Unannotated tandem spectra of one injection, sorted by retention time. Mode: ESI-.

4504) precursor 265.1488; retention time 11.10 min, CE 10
m/z 96.9590 / 56 | 109.9415 / 26 | 201.0179 / 36 | 221.0509 / 18 | 265.1507 / 100

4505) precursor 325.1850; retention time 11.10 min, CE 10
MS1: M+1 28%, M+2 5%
m/z 155.9891 / 27 | 183.0113 / 58 | 280.0538 / 23 | 291.1960 / 29 | 325.1853 / 100

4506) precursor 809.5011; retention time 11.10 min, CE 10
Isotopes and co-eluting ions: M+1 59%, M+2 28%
m/z 102.9418 / 35 | 112.9874 / 22 | 600.7931 / 23 | 683.8491 / 29 | 742.5997 / 52 | 764.6233 / 32 | 764.7390 / 30 | 764.8168 / 48 | 809.5015 / 100

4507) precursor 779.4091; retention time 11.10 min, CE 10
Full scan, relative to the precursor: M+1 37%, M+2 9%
m/z 199.1687 / 1 | 323.1012 / 1 | 425.1673 / 2 | 509.2221 / 1 | 607.3344 / 2 | 608.3366 / 1 | 649.3445 / 2 | 691.4012 / 2 | 692.4008 / 1 | 733.4078 / 1 | 779.4076 / 100

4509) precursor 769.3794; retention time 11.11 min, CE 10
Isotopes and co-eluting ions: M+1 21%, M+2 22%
m/z 140.9812 / 3 | 243.1170 / 2 | 277.2128 / 4 | 281.2461 / 4 | 404.4777 / 3 | 446.2512 / 7 | 494.1397 / 4 | 513.3343 / 13 | 560.0179 / 2 | 573.8228 / 5 | 575.9232 / 3 | 583.2752 / 4 | 600.7430 / 6 | 618.5627 / 6 | 634.3969 / 6 | 685.8824 / 3 | 722.1852 / 5 | 769.3789 / 100

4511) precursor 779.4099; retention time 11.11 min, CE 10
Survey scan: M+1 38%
m/z 199.1702 / 2 | 323.0995 / 1 | 425.1639 / 1 | 425.1753 / 1 | 426.1716 / 1 | 467.1759 / 1 | 509.2222 / 1 | 607.3327 / 4 | 608.3503 / 1 | 649.3450 / 2 | 649.3575 / 1 | 691.3783 / 1 | 691.3884 / 1 | 692.3858 / 1 | 733.4011 / 1 | 734.4180 / 1 | 779.4090 / 100

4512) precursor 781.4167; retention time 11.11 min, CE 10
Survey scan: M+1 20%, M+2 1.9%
m/z 199.1729 / 4 | 200.1758 / 2 | 203.0930 / 2 | 425.1571 / 2 | 425.1758 / 5 | 426.1778 / 2 | 427.1726 / 2 | 467.1791 / 2 | 467.2008 / 2 | 509.2240 / 2 | 509.2408 / 2 | 549.2787 / 2 | 576.6874 / 3 | 608.3396 / 6 | 650.3536 / 5 | 659.9940 / 3 | 693.3948 / 4 | 781.4152 / 100

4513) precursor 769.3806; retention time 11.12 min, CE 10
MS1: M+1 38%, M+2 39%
m/z 98.0617 / 1 | 277.2169 / 8 | 295.1873 / 2 | 414.3540 / 4 | 441.2771 / 5 | 446.4120 / 5 | 471.5175 / 1 | 546.2992 / 3 | 569.3957 / 11 | 572.2906 / 6 | 572.3192 / 2 | 587.4323 / 3 | 589.3571 / 2 | 597.0511 / 2 | 705.0416 / 1 | 723.5701 / 2 | 725.7306 / 2 | 769.3801 / 100

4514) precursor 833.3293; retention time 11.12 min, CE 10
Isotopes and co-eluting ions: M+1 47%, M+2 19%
m/z 98.9382 / 11 | 108.9773 / 9 | 144.9601 / 5 | 209.9575 / 12 | 218.9880 / 8 | 224.9504 / 6 | 278.9565 / 6 | 312.0258 / 7 | 329.0333 / 9 | 600.7227 / 6 | 624.7233 / 7 | 789.3314 / 7 | 799.3248 / 10 | 810.7814 / 8 | 810.8743 / 12 | 815.3470 / 6 | 816.3167 / 6 | 833.3277 / 100

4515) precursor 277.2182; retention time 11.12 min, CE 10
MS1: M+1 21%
m/z 101.3757 / 2 | 195.0684 / 21 | 206.4423 / 2 | 235.8509 / 4 | 277.2182 / 100

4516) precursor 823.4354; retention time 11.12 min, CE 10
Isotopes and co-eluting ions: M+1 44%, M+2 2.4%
m/z 89.0231 / 16 | 89.9604 / 6 | 253.0923 / 9 | 269.0770 / 9 | 277.2149 / 12 | 278.2151 / 10 | 278.2285 / 13 | 414.9258 / 17 | 448.1458 / 11 | 535.1611 / 9 | 598.3547 / 7 | 612.0356 / 10 | 698.8994 / 12 | 758.4697 / 10 | 777.5276 / 6 | 823.4250 / 34 | 823.4384 / 100

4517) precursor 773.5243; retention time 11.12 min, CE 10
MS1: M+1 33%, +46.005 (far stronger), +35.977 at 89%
m/z 113.0228 / 6 | 216.1283 / 4 | 241.8204 / 4 | 253.0923 / 4 | 277.2136 / 48 | 277.2204 / 100 | 277.2351 / 14 | 278.2174 / 15 | 279.2253 / 19 | 384.4462 / 23 | 429.0527 / 8 | 437.5148 / 9 | 513.3117 / 5 | 578.8490 / 20 | 599.2963 / 10 | 756.4796 / 10 | 773.5214 / 17

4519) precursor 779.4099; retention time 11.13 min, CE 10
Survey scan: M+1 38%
m/z 199.1695 / 1 | 341.1084 / 1 | 425.1661 / 3 | 509.2213 / 1 | 607.3312 / 3 | 608.3367 / 1 | 609.3469 / 1 | 649.3453 / 2 | 649.3711 / 1 | 650.3508 / 1 | 691.3826 / 1 | 691.3992 / 2 | 692.3954 / 1 | 733.4054 / 1 | 779.4086 / 100

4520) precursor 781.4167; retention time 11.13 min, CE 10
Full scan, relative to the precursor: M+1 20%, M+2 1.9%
m/z 199.1692 / 8 | 324.1040 / 2 | 343.2327 / 3 | 426.1790 / 4 | 467.1789 / 3 | 510.2328 / 2 | 580.1694 / 3 | 607.3235 / 2 | 607.3439 / 4 | 608.3380 / 13 | 649.3501 / 3 | 649.3673 / 3 | 650.3351 / 3 | 692.3985 / 3 | 735.4094 / 3 | 779.4048 / 8 | 779.8923 / 3 | 781.4125 / 100

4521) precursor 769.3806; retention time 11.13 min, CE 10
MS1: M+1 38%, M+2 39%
m/z 196.0381 / 2 | 277.2183 / 15 | 412.8560 / 1 | 424.3300 / 1 | 455.7906 / 2 | 484.7472 / 4 | 515.9243 / 2 | 568.2111 / 2 | 590.4535 / 7 | 630.9053 / 2 | 653.1353 / 1 | 672.6702 / 2 | 717.5599 / 4 | 769.3818 / 100

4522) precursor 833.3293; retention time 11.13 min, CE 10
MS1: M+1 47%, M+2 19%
m/z 100.9334 / 4 | 208.9619 / 4 | 291.1850 / 5 | 300.1012 / 4 | 330.0352 / 4 | 357.4298 / 3 | 613.7113 / 3 | 654.6208 / 4 | 695.2361 / 8 | 787.3134 / 4 | 791.3288 / 3 | 800.0757 / 3 | 815.3143 / 8 | 815.3249 / 4 | 816.3169 / 4 | 816.3301 / 3 | 818.6035 / 12 | 833.3270 / 100

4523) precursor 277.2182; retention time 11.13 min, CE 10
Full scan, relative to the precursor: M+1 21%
m/z 208.1840 / 4 | 237.1389 / 1 | 259.2114 / 3 | 277.2169 / 100

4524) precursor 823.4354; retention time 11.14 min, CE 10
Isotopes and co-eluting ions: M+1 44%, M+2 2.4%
m/z 89.0231 / 27 | 197.0473 / 8 | 253.2153 / 17 | 277.2206 / 33 | 278.2209 / 27 | 279.2293 / 54 | 458.5014 / 9 | 516.3143 / 19 | 524.2057 / 9 | 567.3650 / 13 | 578.6122 / 9 | 682.1472 / 14 | 746.8564 / 12 | 776.5505 / 8 | 814.8257 / 8 | 821.5389 / 25 | 821.5750 / 12 | 823.4362 / 100

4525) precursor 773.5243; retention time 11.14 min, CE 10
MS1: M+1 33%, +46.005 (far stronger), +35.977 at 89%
m/z 112.9856 / 6 | 183.9591 / 7 | 220.9371 / 7 | 222.0601 / 7 | 243.2065 / 6 | 277.2138 / 66 | 277.2197 / 100 | 278.2195 / 14 | 278.2290 / 8 | 280.7436 / 5 | 399.3087 / 10 | 406.6700 / 6 | 512.3436 / 8 | 514.3129 / 6 | 518.3613 / 9 | 571.5316 / 8 | 690.0939 / 9 | 773.5229 / 71

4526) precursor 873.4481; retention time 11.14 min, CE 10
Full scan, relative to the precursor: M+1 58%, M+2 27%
m/z 100.9342 / 9 | 239.1251 / 14 | 258.9933 / 8 | 289.1592 / 12 | 391.2436 / 8 | 435.1860 / 17 | 548.2155 / 14 | 649.3926 / 8 | 791.7001 / 13 | 793.7162 / 9 | 819.7097 / 8 | 829.7891 / 8 | 830.4348 / 10 | 838.4272 / 13 | 855.4323 / 23 | 856.4351 / 10 | 856.4749 / 11 | 873.4536 / 100

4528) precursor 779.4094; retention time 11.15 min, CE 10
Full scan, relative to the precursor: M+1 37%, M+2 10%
m/z 115.0743 / 1 | 143.0364 / 1 | 199.1712 / 3 | 425.1713 / 3 | 509.2263 / 1 | 607.3290 / 1 | 607.3438 / 1 | 608.3373 / 2 | 609.3363 / 2 | 636.0358 / 1 | 649.3417 / 2 | 649.3590 / 1 | 691.3892 / 3 | 691.4022 / 2 | 692.3956 / 1 | 733.4012 / 1 | 759.8571 / 1 | 779.4111 / 100

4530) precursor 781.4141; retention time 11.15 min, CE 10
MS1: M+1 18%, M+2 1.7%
m/z 199.1692 / 10 | 306.0936 / 12 | 311.2159 / 9 | 341.1098 / 7 | 402.8681 / 9 | 426.1674 / 14 | 511.2684 / 19 | 607.3343 / 8 | 629.0294 / 13 | 636.3472 / 9 | 648.1586 / 16 | 649.3410 / 8 | 682.7385 / 11 | 684.2745 / 9 | 715.6494 / 12 | 718.3116 / 12 | 736.6841 / 12 | 781.4145 / 100

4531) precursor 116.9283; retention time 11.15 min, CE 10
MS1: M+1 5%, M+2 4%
m/z 99.9217 / 9 | 99.9258 / 18 | 116.9275 / 100

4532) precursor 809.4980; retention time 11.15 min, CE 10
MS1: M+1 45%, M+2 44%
m/z 119.0494 / 7 | 275.2042 / 6 | 371.1680 / 3 | 479.4836 / 2 | 542.3484 / 2 | 582.2040 / 3 | 619.8894 / 4 | 648.9260 / 3 | 658.4522 / 3 | 727.5633 / 5 | 741.4290 / 4 | 762.6343 / 4 | 763.6201 / 2 | 768.5587 / 3 | 809.4979 / 100

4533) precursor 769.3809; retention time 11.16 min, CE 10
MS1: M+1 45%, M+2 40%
m/z 264.8507 / 14 | 277.2137 / 20 | 277.2229 / 100 | 277.9845 / 11 | 309.8667 / 14 | 412.4611 / 32 | 453.1900 / 15 | 465.8641 / 34 | 571.9691 / 9 | 726.5557 / 32 | 765.4213 / 12 | 769.3852 / 61

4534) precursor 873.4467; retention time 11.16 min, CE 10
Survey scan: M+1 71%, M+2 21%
m/z 150.9454 / 8 | 180.9570 / 9 | 269.2154 / 7 | 280.2461 / 4 | 288.9994 / 4 | 430.3428 / 7 | 433.3683 / 4 | 524.2883 / 7 | 565.3746 / 6 | 570.2422 / 7 | 661.4901 / 5 | 820.0137 / 8 | 827.2410 / 13 | 837.4384 / 4 | 855.4371 / 7 | 856.4343 / 4 | 873.4382 / 41 | 873.4515 / 100

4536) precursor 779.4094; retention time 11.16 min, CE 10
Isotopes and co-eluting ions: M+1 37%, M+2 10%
m/z 306.1270 / 2 | 323.1167 / 2 | 342.1061 / 2 | 407.1656 / 2 | 425.1932 / 3 | 467.1846 / 2 | 509.2262 / 2 | 552.2429 / 2 | 574.9256 / 2 | 607.3395 / 2 | 608.3419 / 3 | 609.3447 / 3 | 649.3419 / 2 | 650.3286 / 2 | 733.5612 / 2 | 734.7155 / 2 | 769.9849 / 2 | 779.4083 / 100

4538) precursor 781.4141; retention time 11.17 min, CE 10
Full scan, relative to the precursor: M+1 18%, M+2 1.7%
m/z 161.0480 / 50 | 268.1565 / 46 | 424.6739 / 42 | 518.8044 / 51 | 574.1719 / 39 | 602.1017 / 28 | 624.7918 / 26 | 630.6332 / 68 | 654.1909 / 40 | 666.5551 / 79 | 670.6930 / 50 | 706.2870 / 40 | 737.6835 / 35 | 781.4067 / 95 | 781.4212 / 100

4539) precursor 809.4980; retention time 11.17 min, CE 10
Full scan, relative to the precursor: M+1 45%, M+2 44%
m/z 176.0636 / 3 | 187.8599 / 5 | 279.0433 / 3 | 435.4505 / 6 | 436.0039 / 5 | 437.4937 / 2 | 469.5184 / 2 | 513.2971 / 2 | 594.5870 / 3 | 605.0995 / 9 | 608.4395 / 4 | 634.3593 / 4 | 661.4753 / 5 | 662.5674 / 6 | 764.5396 / 2 | 809.4999 / 100

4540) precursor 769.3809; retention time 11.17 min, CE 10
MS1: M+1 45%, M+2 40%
m/z 255.2427 / 42 | 277.2141 / 100 | 277.2201 / 54 | 277.2533 / 10 | 277.2871 / 32 | 303.2309 / 32 | 339.3235 / 17 | 367.1663 / 19 | 469.4088 / 20 | 472.6660 / 10 | 500.2759 / 24 | 604.7135 / 17 | 643.1675 / 13 | 688.6677 / 14 | 725.4945 / 21 | 758.4148 / 13 | 769.3723 / 26 | 769.3878 / 42

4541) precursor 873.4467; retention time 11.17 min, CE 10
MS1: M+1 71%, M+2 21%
m/z 213.2420 / 5 | 277.2133 / 11 | 286.8906 / 14 | 320.0759 / 4 | 387.1736 / 11 | 442.8532 / 4 | 460.5182 / 6 | 567.2256 / 6 | 596.2266 / 5 | 609.8259 / 5 | 713.4167 / 7 | 787.0140 / 5 | 811.2479 / 4 | 825.4408 / 10 | 855.4530 / 6 | 856.4299 / 6 | 857.4342 / 10 | 873.4482 / 100

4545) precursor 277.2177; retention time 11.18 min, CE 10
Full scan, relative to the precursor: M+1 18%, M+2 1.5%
m/z 147.0819 / 10 | 219.0511 / 4 | 233.2265 / 4 | 249.9372 / 5 | 277.2170 / 100

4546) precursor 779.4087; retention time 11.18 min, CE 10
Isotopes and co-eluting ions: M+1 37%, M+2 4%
m/z 118.8790 / 12 | 142.9606 / 4 | 317.2491 / 6 | 467.2202 / 4 | 469.2666 / 9 | 506.2688 / 4 | 522.3118 / 5 | 573.4174 / 4 | 578.3754 / 4 | 617.0266 / 4 | 644.6757 / 13 | 649.0078 / 4 | 660.6722 / 4 | 691.3918 / 8 | 692.3842 / 5 | 694.7908 / 5 | 750.2636 / 9 | 779.4067 / 100

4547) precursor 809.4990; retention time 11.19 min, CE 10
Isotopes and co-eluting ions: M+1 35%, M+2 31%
m/z 277.2137 / 4 | 293.2087 / 5 | 495.8438 / 3 | 563.3918 / 5 | 564.8030 / 3 | 614.5025 / 5 | 617.0755 / 3 | 621.8199 / 3 | 628.4724 / 7 | 639.6707 / 3 | 641.1376 / 2 | 645.6075 / 3 | 647.4484 / 5 | 698.9501 / 9 | 809.4996 / 100

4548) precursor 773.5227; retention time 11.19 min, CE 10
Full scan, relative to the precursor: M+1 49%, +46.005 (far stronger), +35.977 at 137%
m/z 256.9053 / 5 | 277.2191 / 100 | 277.2518 / 5 | 278.2251 / 20 | 279.2192 / 8 | 279.2274 / 5 | 357.2767 / 2 | 425.4399 / 2 | 513.3150 / 6 | 514.3078 / 3 | 520.3256 / 4 | 728.5364 / 2 | 773.5173 / 44

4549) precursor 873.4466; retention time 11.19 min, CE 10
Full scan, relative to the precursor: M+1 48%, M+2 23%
m/z 194.9409 / 3 | 224.9517 / 9 | 338.1478 / 4 | 402.7480 / 4 | 405.1547 / 3 | 501.2934 / 3 | 549.2120 / 3 | 567.2266 / 3 | 572.9536 / 5 | 649.6943 / 5 | 696.4087 / 5 | 720.9823 / 4 | 785.4543 / 4 | 787.0618 / 7 | 830.4772 / 5 | 837.4322 / 3 | 856.4543 / 3 | 873.4574 / 100

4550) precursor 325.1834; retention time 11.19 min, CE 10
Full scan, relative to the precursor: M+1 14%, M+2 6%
m/z 100.1119 / 6 | 100.9573 / 6 | 172.0396 / 6 | 183.0135 / 19 | 183.0328 / 19 | 247.2388 / 5 | 325.1856 / 100

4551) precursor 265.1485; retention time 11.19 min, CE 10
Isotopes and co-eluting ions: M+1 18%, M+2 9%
m/z 96.9650 / 15 | 147.0099 / 10 | 236.0553 / 11 | 265.1481 / 100

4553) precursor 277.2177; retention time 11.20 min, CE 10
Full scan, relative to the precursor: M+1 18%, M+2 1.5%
m/z 127.0725 / 4 | 277.2175 / 100

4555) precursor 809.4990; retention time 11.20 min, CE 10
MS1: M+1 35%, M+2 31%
m/z 413.1894 / 12 | 579.3033 / 7 | 629.9222 / 3 | 809.5030 / 100

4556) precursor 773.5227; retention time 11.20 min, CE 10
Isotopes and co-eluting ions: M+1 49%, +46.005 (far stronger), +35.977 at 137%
m/z 113.0236 / 5 | 271.0609 / 14 | 277.2173 / 100 | 277.2252 / 47 | 278.2214 / 61 | 279.2260 / 5 | 279.2370 / 5 | 280.9455 / 5 | 406.7686 / 7 | 416.7924 / 6 | 498.4501 / 3 | 513.3143 / 9 | 574.1157 / 3 | 591.9631 / 3 | 658.1351 / 4 | 689.1205 / 5 | 728.5377 / 4 | 773.5196 / 66

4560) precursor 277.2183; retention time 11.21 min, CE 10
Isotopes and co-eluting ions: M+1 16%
m/z 156.0557 / 4 | 195.0518 / 5 | 227.0854 / 4 | 237.0473 / 1 | 259.2067 / 4 | 275.2002 / 7 | 277.2173 / 100

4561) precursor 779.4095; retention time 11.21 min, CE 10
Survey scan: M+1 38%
m/z 322.9035 / 3 | 393.3445 / 3 | 424.7460 / 2 | 425.1616 / 2 | 427.6531 / 2 | 474.2450 / 2 | 527.6000 / 3 | 551.1660 / 4 | 607.3308 / 2 | 648.3517 / 2 | 649.3530 / 8 | 650.8126 / 6 | 655.8299 / 2 | 665.1279 / 2 | 692.3975 / 2 | 760.7233 / 3 | 771.7912 / 2 | 779.4114 / 100

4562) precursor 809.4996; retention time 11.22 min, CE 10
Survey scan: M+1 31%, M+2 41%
m/z 238.9398 / 10 | 249.8926 / 8 | 287.1756 / 6 | 445.2327 / 3 | 547.4052 / 5 | 594.8445 / 3 | 605.6807 / 5 | 648.5933 / 5 | 728.7481 / 3 | 737.4429 / 10 | 792.8362 / 6 | 809.4981 / 100

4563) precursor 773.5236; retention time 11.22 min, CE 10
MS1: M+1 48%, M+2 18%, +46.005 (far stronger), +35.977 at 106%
m/z 161.0536 / 5 | 202.8663 / 10 | 243.1269 / 7 | 277.2190 / 100 | 279.2410 / 3 | 439.2349 / 5 | 447.2203 / 4 | 570.3559 / 8 | 609.2214 / 4 | 745.4022 / 4 | 773.5190 / 13

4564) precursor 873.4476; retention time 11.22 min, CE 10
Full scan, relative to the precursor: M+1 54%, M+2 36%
m/z 100.9317 / 6 | 200.9547 / 4 | 249.0780 / 6 | 329.1884 / 6 | 359.1356 / 3 | 384.1340 / 3 | 567.2266 / 3 | 568.2288 / 6 | 680.3286 / 4 | 734.4775 / 4 | 828.1046 / 5 | 829.4431 / 3 | 830.4684 / 3 | 855.4326 / 4 | 855.4536 / 9 | 856.4316 / 6 | 871.7074 / 9 | 873.4475 / 100

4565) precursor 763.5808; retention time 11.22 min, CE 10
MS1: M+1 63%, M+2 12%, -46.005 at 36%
m/z 230.1555 / 36 | 273.1844 / 100 | 277.2202 / 36 | 284.1950 / 76 | 342.0785 / 47 | 399.8269 / 55 | 627.3553 / 64 | 627.5129 / 81 | 627.5515 / 48 | 638.5347 / 58 | 674.5367 / 39 | 683.3770 / 38 | 717.5573 / 61 | 717.5687 / 39 | 717.5871 / 64 | 718.5732 / 64 | 719.5704 / 38 | 763.5753 / 88

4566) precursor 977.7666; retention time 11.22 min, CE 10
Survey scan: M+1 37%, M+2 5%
m/z 315.2188 / 59 | 355.2127 / 36 | 889.0660 / 27 | 892.7659 / 26 | 912.4604 / 16 | 977.7647 / 93 | 977.7792 / 100

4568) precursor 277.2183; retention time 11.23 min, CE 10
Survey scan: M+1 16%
m/z 89.9248 / 3 | 177.0596 / 15 | 219.1385 / 9 | 254.1176 / 2 | 273.2994 / 2 | 277.2177 / 100

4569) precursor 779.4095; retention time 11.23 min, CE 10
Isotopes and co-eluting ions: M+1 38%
m/z 72.0978 / 3 | 402.7244 / 3 | 544.7293 / 3 | 551.2323 / 10 | 556.3615 / 3 | 607.3418 / 3 | 623.6501 / 2 | 649.3481 / 9 | 669.1498 / 8 | 692.3942 / 7 | 701.8594 / 4 | 743.3263 / 16 | 779.4094 / 100

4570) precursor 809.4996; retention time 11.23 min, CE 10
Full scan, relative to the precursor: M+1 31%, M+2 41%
m/z 279.2327 / 59 | 372.8049 / 16 | 378.6525 / 10 | 447.3871 / 17 | 607.8901 / 22 | 761.0787 / 16 | 762.6233 / 16 | 763.6262 / 82 | 766.7165 / 16 | 766.7343 / 14 | 780.7870 / 18 | 809.4991 / 100

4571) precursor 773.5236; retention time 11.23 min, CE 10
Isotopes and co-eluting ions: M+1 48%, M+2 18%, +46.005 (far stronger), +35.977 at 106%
m/z 205.8483 / 15 | 234.8400 / 21 | 277.2201 / 99 | 278.2224 / 58 | 278.2306 / 19 | 513.3091 / 32 | 513.3230 / 14 | 572.7527 / 22 | 587.0756 / 13 | 616.0062 / 13 | 661.8337 / 22 | 730.5795 / 13 | 755.0299 / 10 | 773.5271 / 100

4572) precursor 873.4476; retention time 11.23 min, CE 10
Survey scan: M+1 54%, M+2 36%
m/z 111.0078 / 11 | 176.0493 / 9 | 209.0792 / 4 | 224.9469 / 11 | 275.2038 / 6 | 648.4018 / 6 | 802.4709 / 5 | 855.4370 / 4 | 873.4445 / 100

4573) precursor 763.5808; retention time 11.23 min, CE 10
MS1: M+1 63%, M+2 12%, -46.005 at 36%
m/z 193.0999 / 12 | 277.2228 / 23 | 279.2260 / 16 | 334.3046 / 15 | 372.9999 / 14 | 626.1702 / 12 | 627.5188 / 16 | 627.8941 / 38 | 628.5341 / 15 | 631.7916 / 46 | 673.5267 / 26 | 675.5620 / 17 | 703.5355 / 22 | 717.5788 / 100 | 718.5763 / 66 | 718.8978 / 15 | 719.5661 / 43 | 763.5833 / 89

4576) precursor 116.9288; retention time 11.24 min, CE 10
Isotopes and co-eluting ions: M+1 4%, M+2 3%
m/z 99.9265 / 100 | 105.3931 / 51 | 116.9296 / 73

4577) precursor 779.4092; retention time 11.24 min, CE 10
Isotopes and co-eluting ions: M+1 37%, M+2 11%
m/z 114.0258 / 3 | 199.1733 / 3 | 249.0449 / 4 | 355.8268 / 6 | 401.0776 / 2 | 407.1551 / 2 | 411.1568 / 2 | 425.1583 / 6 | 450.1711 / 4 | 547.2748 / 5 | 551.2371 / 8 | 607.3425 / 2 | 614.8237 / 2 | 691.4000 / 7 | 692.3957 / 2 | 735.4562 / 4 | 760.5463 / 2 | 779.4064 / 100

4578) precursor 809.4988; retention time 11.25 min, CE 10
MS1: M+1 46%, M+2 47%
m/z 468.3792 / 12 | 639.2753 / 21 | 671.9937 / 38 | 761.6210 / 18 | 765.6089 / 32 | 809.4948 / 100

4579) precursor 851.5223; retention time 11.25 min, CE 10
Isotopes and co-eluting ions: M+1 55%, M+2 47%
m/z 277.2233 / 20 | 462.1983 / 26 | 543.4883 / 43 | 564.8519 / 35 | 575.3881 / 31 | 599.5210 / 26 | 657.3817 / 26 | 689.7236 / 54 | 715.4438 / 17 | 772.1814 / 49 | 778.5056 / 23 | 782.5534 / 28 | 810.5244 / 22 | 833.5067 / 100 | 833.5314 / 60 | 834.5174 / 25 | 836.5087 / 15 | 851.5242 / 69

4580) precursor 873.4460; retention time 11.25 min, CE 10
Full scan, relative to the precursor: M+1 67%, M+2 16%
m/z 100.9328 / 6 | 166.1068 / 5 | 344.1370 / 10 | 434.9270 / 5 | 521.3402 / 19 | 566.3748 / 8 | 625.7898 / 7 | 632.3290 / 22 | 649.0487 / 12 | 678.5908 / 5 | 706.9963 / 5 | 775.3353 / 7 | 829.4315 / 6 | 830.4441 / 4 | 837.0967 / 6 | 838.4282 / 4 | 857.4330 / 5 | 873.4484 / 100

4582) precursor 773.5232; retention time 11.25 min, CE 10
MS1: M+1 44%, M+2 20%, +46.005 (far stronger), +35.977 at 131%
m/z 248.9638 / 6 | 277.2169 / 100 | 278.2238 / 29 | 280.0353 / 4 | 282.2542 / 7 | 290.6788 / 4 | 472.7421 / 14 | 513.3073 / 9 | 577.6514 / 5 | 591.5296 / 9 | 645.4254 / 7 | 669.0351 / 4 | 701.0333 / 4 | 714.6664 / 9 | 758.5297 / 5 | 773.5156 / 21 | 773.5339 / 23

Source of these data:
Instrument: Waters SYNAPT G2-S
